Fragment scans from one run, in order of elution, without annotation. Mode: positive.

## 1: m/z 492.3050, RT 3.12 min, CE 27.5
51.0402; 370 / 64.9291; 455 / 73.0901; 408 / 77.8816; 398 / 91.9481; 524 / 91.9532; 785 / 146.9826; 999 / 291.7789; 466 / 354.8627; 484

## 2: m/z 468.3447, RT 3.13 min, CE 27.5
62.0035; 347 / 89.9242; 342 / 91.9523; 999 / 219.1755; 940 / 427.2106; 872 / 440.2062; 429

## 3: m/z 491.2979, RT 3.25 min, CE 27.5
73.8816; 209 / 75.0230; 206 / 91.9480; 246 / 91.9532; 568 / 417.3475; 246 / 491.3022; 999

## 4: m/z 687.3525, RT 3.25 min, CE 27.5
91.9524; 999 / 104.1074; 499 / 146.1706; 410 / 193.9208; 394 / 200.1886; 385 / 278.9734; 503 / 477.2694; 396

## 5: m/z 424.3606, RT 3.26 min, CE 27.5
55.0628; 879 / 70.0943; 955 / 77.8819; 888 / 162.9310; 999

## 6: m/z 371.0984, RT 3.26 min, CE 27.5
73.0470; 753 / 91.0577; 999 / 91.9539; 980 / 96.8958; 655 / 132.9108; 607

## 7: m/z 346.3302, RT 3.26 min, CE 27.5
57.0339; 131 / 67.0546; 103 / 69.0703; 113 / 73.0953; 52 / 81.0701; 135 / 82.0766; 52 / 91.9490; 71 / 91.9539; 62 / 95.0862; 109 / 97.1017; 81 / 107.0861; 65 / 117.1165; 51 / 121.1015; 144 / 135.1174; 102 / 149.1340; 63 / 162.8340; 47 / 272.2972; 80 / 346.3343; 999

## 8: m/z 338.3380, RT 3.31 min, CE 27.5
52.0796; 247 / 53.7695; 258 / 56.6276; 329 / 67.1779; 324 / 71.1913; 325 / 72.9596; 323 / 91.9521; 999 / 132.2963; 390

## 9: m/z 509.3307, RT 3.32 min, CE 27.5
76.1085; 16 / 91.9500; 40 / 91.9554; 35 / 120.9665; 110 / 145.9982; 43 / 195.0038; 62 / 346.3352; 189 / 368.3157; 28 / 448.2820; 173 / 454.1866; 22 / 466.2938; 999 / 509.3344; 64

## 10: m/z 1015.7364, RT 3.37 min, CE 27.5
91.9510; 999 / 104.1074; 738 / 184.0747; 911 / 529.4003; 606 / 727.2838; 461

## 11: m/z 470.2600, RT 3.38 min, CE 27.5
80.0288; 136 / 91.9510; 385 / 117.8545; 177 / 335.3829; 151 / 440.2439; 198 / 470.2625; 999

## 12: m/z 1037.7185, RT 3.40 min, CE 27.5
104.1074; 921 / 310.9424; 112 / 399.8260; 119 / 486.0734; 114 / 492.3078; 999 / 551.3813; 247 / 583.0426; 114 / 586.1502; 116 / 679.2302; 134

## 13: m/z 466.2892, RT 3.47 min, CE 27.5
70.9939; 331 / 91.9525; 999 / 92.1167; 382 / 122.0163; 383 / 196.8256; 390 / 203.2028; 418 / 252.8614; 434 / 460.5609; 398 / 466.2942; 836

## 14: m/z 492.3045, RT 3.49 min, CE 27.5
91.9491; 999 / 91.9544; 688 / 146.9818; 625 / 226.1209; 472 / 446.0031; 559 / 492.3109; 904

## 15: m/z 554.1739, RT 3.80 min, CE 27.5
53.0504; 313 / 91.9523; 999 / 127.1256; 345 / 147.0405; 351

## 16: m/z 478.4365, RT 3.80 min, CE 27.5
76.0586; 16 / 91.9501; 26 / 110.9678; 13 / 123.0923; 28 / 189.1392; 38 / 329.3756; 15 / 438.8111; 21 / 478.4402; 999

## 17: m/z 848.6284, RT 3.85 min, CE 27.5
86.9965; 197 / 89.0602; 999 / 91.9504; 776 / 91.9557; 238 / 133.0864; 524 / 152.9806; 186 / 167.2136; 179 / 505.4373; 206 / 674.7505; 263 / 770.2226; 232

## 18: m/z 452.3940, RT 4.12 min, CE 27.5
61.0098; 324 / 89.0599; 867 / 91.9510; 999 / 317.1184; 442 / 404.7434; 423

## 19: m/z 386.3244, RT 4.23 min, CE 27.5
91.9516; 186 / 110.8627; 99 / 285.0843; 93 / 288.0945; 112 / 352.3769; 125 / 386.3268; 999

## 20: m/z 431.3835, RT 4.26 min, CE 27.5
52.0588; 357 / 91.9521; 759 / 109.9167; 421 / 361.0277; 999 / 419.3381; 471

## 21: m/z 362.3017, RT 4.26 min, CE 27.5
88.9707; 14 / 91.9516; 30 / 323.6828; 17 / 362.3040; 999

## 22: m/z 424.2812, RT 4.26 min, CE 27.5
88.9046; 666 / 227.8996; 795 / 239.0323; 999 / 249.2922; 785

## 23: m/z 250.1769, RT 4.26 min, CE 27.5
91.9502; 8 / 238.7783; 5 / 250.1785; 999

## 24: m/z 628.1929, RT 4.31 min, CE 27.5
69.2152; 689 / 71.4668; 791 / 74.6300; 681 / 84.6426; 687 / 100.9189; 840 / 128.4567; 800 / 129.0290; 743 / 224.4205; 818 / 232.4714; 915 / 232.8115; 821 / 309.5963; 999

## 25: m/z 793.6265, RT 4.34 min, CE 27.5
81.0189; 255 / 89.9361; 237 / 91.9516; 999 / 305.2697; 248 / 327.1920; 240 / 369.7316; 318 / 411.2937; 266

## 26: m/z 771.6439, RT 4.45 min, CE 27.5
86.9220; 406 / 91.9541; 999 / 488.3981; 465 / 522.1301; 463

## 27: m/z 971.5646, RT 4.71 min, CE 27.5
83.1066; 161 / 91.9490; 523 / 91.9552; 355 / 101.9746; 160 / 185.0221; 185 / 289.8549; 172 / 340.2187; 176 / 712.0017; 179 / 971.5694; 999

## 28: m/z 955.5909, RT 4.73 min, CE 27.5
68.0307; 25 / 91.9510; 154 / 215.0318; 29 / 354.0062; 32 / 383.8088; 34 / 513.4873; 36 / 594.9700; 35 / 955.5950; 999

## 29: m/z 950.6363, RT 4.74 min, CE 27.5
91.9519; 245 / 259.1700; 999 / 286.9123; 55 / 301.2974; 52 / 421.4095; 62 / 454.6930; 53 / 647.2786; 58 / 941.1396; 62

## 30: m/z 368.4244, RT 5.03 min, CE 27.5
76.9518; 15 / 91.9499; 26 / 91.9547; 19 / 131.9164; 20 / 173.8468; 20 / 331.2677; 20 / 368.4262; 999

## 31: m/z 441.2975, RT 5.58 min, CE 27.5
57.6444; 82 / 72.5279; 84 / 80.4236; 86 / 91.9492; 160 / 91.9539; 95 / 102.6739; 84 / 343.5274; 95 / 441.2979; 999

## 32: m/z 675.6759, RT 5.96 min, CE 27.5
66.0300; 520 / 72.8955; 552 / 91.9483; 725 / 91.9534; 999 / 156.2004; 520 / 349.1889; 563 / 356.1428; 648 / 598.8375; 720

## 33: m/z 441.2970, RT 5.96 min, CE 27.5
91.9518; 259 / 148.9227; 112 / 201.0297; 117 / 441.2990; 999

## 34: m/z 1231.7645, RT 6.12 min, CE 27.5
91.9502; 330 / 248.9341; 68 / 290.8893; 52 / 318.0154; 55 / 657.8591; 58 / 662.6839; 66 / 818.2545; 61 / 1131.8329; 56 / 1231.7675; 999

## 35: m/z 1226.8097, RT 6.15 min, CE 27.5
91.9496; 179 / 91.9559; 66 / 104.0159; 28 / 203.1079; 58 / 259.1490; 20 / 259.1699; 999 / 407.4994; 34 / 424.8000; 34 / 645.3191; 44 / 1024.1315; 41 / 1106.6870; 34

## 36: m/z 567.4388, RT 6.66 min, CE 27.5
63.0483; 50 / 91.9502; 101 / 91.9555; 47 / 154.1760; 37 / 193.8097; 43 / 326.8343; 44 / 398.8295; 44 / 507.5896; 40 / 511.1689; 39 / 521.9105; 42 / 567.4408; 999

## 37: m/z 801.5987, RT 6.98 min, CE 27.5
58.0656; 38 / 59.0734; 36 / 91.9493; 54 / 184.0740; 999 / 222.0894; 87 / 287.2185; 19 / 354.1318; 43 / 395.9383; 19 / 463.5564; 18 / 486.6830; 21 / 536.3463; 24

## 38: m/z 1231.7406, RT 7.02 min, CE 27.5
91.9520; 373 / 136.8615; 60 / 141.1024; 50 / 248.1726; 57 / 377.4413; 58 / 631.3311; 58 / 735.8407; 65 / 923.6329; 71 / 1231.7404; 999

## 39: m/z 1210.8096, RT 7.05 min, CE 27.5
91.9492; 36 / 91.9555; 16 / 203.1076; 73 / 217.1592; 23 / 219.1749; 25 / 259.1700; 999 / 415.1742; 34 / 471.2353; 21 / 527.3015; 22 / 563.2286; 17 / 617.2746; 14 / 675.3490; 14 / 729.3992; 12 / 897.5836; 10 / 899.6011; 11

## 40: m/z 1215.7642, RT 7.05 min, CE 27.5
91.9506; 33 / 135.0871; 52 / 230.1982; 14 / 427.2497; 16 / 625.7007; 12 / 703.4158; 32 / 718.4436; 14 / 937.5682; 49 / 994.6007; 14 / 1114.8893; 16 / 1215.7740; 999

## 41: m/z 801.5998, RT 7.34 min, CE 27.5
58.0655; 33 / 59.0733; 54 / 86.0968; 53 / 91.9522; 69 / 168.8625; 18 / 184.0740; 999 / 222.0899; 78 / 354.1335; 29 / 525.8644; 24 / 536.3369; 25

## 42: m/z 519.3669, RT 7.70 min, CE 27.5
58.0461; 54 / 74.1014; 46 / 77.8798; 47 / 91.9497; 110 / 161.9663; 58 / 289.2891; 55 / 438.2569; 53 / 519.3668; 999

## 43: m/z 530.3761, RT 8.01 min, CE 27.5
51.0806; 84 / 52.9406; 91 / 62.9621; 78 / 91.9503; 236 / 258.2124; 98 / 338.3161; 114 / 418.2522; 401 / 474.3142; 999

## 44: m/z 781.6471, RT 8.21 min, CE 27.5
86.0967; 70 / 91.9536; 155 / 158.9571; 48 / 212.1053; 999 / 443.2239; 46 / 541.9210; 49 / 633.2956; 53

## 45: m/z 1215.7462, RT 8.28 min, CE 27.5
91.9485; 75 / 91.9549; 55 / 106.0605; 19 / 120.9989; 19 / 135.0844; 65 / 517.7365; 28 / 711.3953; 24 / 808.9535; 31 / 1215.7504; 999

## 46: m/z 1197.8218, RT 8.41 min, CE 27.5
91.9539; 434 / 219.1753; 649 / 220.1784; 332 / 563.2266; 391 / 564.2327; 999 / 565.2360; 813 / 566.2346; 364 / 619.2868; 220 / 620.2962; 532 / 621.2960; 496 / 676.3560; 288 / 677.3563; 615 / 678.3616; 204 / 731.2927; 188 / 732.4167; 299 / 733.4175; 392 / 734.4301; 245 / 902.6113; 237

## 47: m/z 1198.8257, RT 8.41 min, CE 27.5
91.9512; 999 / 564.2278; 245 / 565.2321; 193 / 566.2374; 232

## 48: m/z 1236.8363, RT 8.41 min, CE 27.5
91.9479; 735 / 91.9544; 999 / 124.9065; 256 / 669.4664; 302 / 794.3692; 291 / 879.3099; 354 / 1202.7576; 327

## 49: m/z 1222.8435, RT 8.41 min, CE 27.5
91.9521; 999 / 120.9054; 310 / 150.0462; 306 / 268.8343; 346 / 522.5322; 345 / 588.8616; 360 / 1133.6121; 419

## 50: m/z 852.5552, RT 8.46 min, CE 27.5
67.9105; 12 / 71.0858; 25 / 91.9522; 57 / 94.8803; 12 / 95.0860; 31 / 109.1017; 14 / 122.1326; 13 / 182.2052; 13 / 203.0532; 23 / 225.2212; 21 / 265.0088; 33 / 282.9879; 33 / 283.0198; 999 / 324.0450; 15 / 570.5485; 170 / 592.5323; 21

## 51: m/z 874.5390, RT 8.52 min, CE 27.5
60.9257; 19 / 91.9495; 79 / 107.1336; 21 / 116.9711; 20 / 268.9800; 23 / 286.9580; 28 / 286.9910; 999 / 305.0004; 61 / 328.0175; 41 / 405.2161; 24 / 470.2676; 32 / 874.5437; 199

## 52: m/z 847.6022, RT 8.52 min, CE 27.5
74.0221; 220 / 91.9525; 999 / 115.0090; 236 / 139.0798; 240 / 247.1948; 270 / 529.3652; 286

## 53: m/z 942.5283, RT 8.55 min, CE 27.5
91.9496; 328 / 92.0612; 92 / 92.9066; 110 / 286.9913; 999 / 874.5511; 493

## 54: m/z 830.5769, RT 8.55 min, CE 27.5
86.9945; 302 / 91.9529; 999 / 243.1404; 421 / 389.3476; 344 / 658.2217; 353 / 797.7096; 363

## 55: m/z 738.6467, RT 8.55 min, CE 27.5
86.0966; 29 / 91.9511; 15 / 125.0002; 11 / 184.0740; 999

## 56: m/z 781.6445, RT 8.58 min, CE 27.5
86.0967; 39 / 91.9516; 163 / 212.1052; 999 / 264.1613; 38 / 297.9020; 35 / 727.4204; 55

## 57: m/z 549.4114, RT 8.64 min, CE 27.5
91.9489; 917 / 91.9543; 913 / 107.9022; 470 / 117.0129; 489 / 142.9683; 467 / 155.1434; 714 / 347.4209; 541 / 356.0264; 478 / 451.5539; 438 / 453.2131; 592 / 460.1084; 518 / 549.4124; 999

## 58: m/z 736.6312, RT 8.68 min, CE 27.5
86.0972; 54 / 91.9501; 108 / 164.1868; 28 / 184.0739; 999 / 242.7799; 26 / 356.1506; 31 / 633.4808; 33

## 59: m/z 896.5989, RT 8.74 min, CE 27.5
75.9945; 29 / 77.9503; 50 / 79.8978; 32 / 86.0967; 251 / 91.9515; 120 / 146.9824; 144 / 188.8020; 31 / 385.9070; 31 / 509.4377; 42 / 531.9622; 34 / 537.5687; 41 / 577.5651; 999 / 701.4464; 53 / 701.5579; 750 / 760.6344; 193 / 774.7128; 37

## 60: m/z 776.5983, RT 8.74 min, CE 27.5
86.0966; 556 / 91.9498; 276 / 120.9660; 63 / 151.9023; 67 / 162.9563; 999 / 207.9990; 94 / 417.2695; 69 / 530.3635; 74 / 717.5325; 201

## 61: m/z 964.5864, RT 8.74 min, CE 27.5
77.9506; 66 / 86.0966; 184 / 91.9540; 103 / 140.8672; 34 / 146.9821; 55 / 577.5654; 831 / 701.5582; 999 / 760.6354; 435 / 901.5151; 50

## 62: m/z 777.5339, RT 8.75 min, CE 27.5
86.0966; 142 / 91.9534; 167 / 110.0218; 61 / 120.9664; 212 / 135.8425; 39 / 162.9562; 253 / 207.9987; 999 / 232.1309; 37 / 570.5492; 193 / 592.5291; 67 / 687.2635; 46 / 698.0553; 58 / 718.5275; 57

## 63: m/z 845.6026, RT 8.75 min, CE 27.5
86.0966; 349 / 91.9500; 262 / 91.9554; 107 / 146.9826; 122 / 432.1945; 75 / 577.5658; 999 / 701.5561; 692 / 760.6260; 250 / 790.5308; 87

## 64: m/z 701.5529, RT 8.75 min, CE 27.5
91.9475; 62 / 91.9526; 230 / 113.8929; 69 / 146.9828; 248 / 147.1678; 70 / 295.1853; 69 / 433.6978; 68 / 577.5646; 999 / 633.4858; 84 / 701.5588; 150

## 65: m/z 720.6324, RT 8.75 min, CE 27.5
51.9088; 26 / 82.0422; 30 / 86.0971; 81 / 91.9484; 65 / 91.9543; 85 / 104.1078; 39 / 184.0739; 999 / 264.2695; 72 / 288.9862; 35 / 470.2108; 37 / 474.3353; 43 / 565.8453; 39

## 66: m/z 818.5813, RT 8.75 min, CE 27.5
86.0967; 209 / 91.9483; 160 / 91.9545; 180 / 146.9824; 175 / 577.5659; 999 / 701.5579; 628 / 760.6242; 132

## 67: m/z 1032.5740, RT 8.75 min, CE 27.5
76.8782; 64 / 86.0967; 200 / 91.9489; 180 / 91.9551; 120 / 146.9826; 116 / 237.0945; 64 / 356.6851; 59 / 384.3586; 70 / 392.3297; 64 / 411.0971; 77 / 416.4927; 63 / 577.5652; 868 / 701.5582; 999 / 760.6358; 389 / 1007.3818; 85

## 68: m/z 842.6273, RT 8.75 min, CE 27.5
71.9465; 81 / 86.0964; 165 / 91.9530; 437 / 117.0662; 78 / 146.9830; 105 / 152.9944; 86 / 160.1339; 88 / 192.1204; 83 / 373.3376; 91 / 577.5660; 999 / 701.5585; 728 / 760.6296; 239

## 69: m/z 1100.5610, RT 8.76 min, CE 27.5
86.0970; 241 / 91.9485; 202 / 91.9545; 175 / 138.0990; 91 / 146.9836; 118 / 150.0248; 91 / 199.1139; 117 / 259.2469; 93 / 289.9723; 95 / 577.5657; 578 / 625.6242; 110 / 701.5561; 999 / 760.6299; 678

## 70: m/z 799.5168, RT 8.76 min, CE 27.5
91.9496; 265 / 240.0125; 86 / 290.0314; 117 / 410.1733; 93 / 423.1891; 145 / 470.2636; 228 / 712.4902; 999 / 728.1083; 88

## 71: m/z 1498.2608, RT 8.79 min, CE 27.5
135.0543; 24 / 146.9824; 93 / 166.1806; 26 / 229.1739; 24 / 336.9514; 31 / 577.5642; 999 / 578.5657; 46 / 701.5576; 901 / 702.5591; 45 / 760.6302; 353 / 982.9801; 33 / 1295.3440; 32 / 1428.1383; 30 / 1482.5267; 31

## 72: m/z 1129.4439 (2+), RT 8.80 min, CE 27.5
163.3235; 34 / 249.0221; 42 / 404.8646; 51 / 410.3782; 51 / 577.5651; 859 / 578.5651; 234 / 615.0690; 61 / 667.6281; 52 / 701.5579; 999 / 702.5579; 395 / 760.6349; 434 / 761.6362; 142 / 1450.4580; 60

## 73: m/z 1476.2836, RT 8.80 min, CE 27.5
184.0741; 999 / 238.8666; 68 / 254.9219; 80 / 422.1270; 78 / 607.8195; 87 / 613.7828; 78 / 1048.5610; 87 / 1463.1669; 105

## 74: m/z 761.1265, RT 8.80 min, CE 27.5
77.9507; 14 / 86.0967; 306 / 91.9490; 64 / 91.9552; 22 / 103.1117; 15 / 146.9822; 231 / 164.9671; 15 / 182.8516; 16 / 295.9746; 16 / 309.8477; 15 / 329.0764; 16 / 331.8525; 17 / 531.6046; 15 / 537.5720; 27 / 577.5647; 999 / 578.5677; 162 / 701.5580; 328 / 702.5541; 65

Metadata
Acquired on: Thermo Q Exactive Orbitrap
Study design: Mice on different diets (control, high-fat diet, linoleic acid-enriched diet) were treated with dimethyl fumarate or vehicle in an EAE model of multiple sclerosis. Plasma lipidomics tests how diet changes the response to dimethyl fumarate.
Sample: run type: blank
Project: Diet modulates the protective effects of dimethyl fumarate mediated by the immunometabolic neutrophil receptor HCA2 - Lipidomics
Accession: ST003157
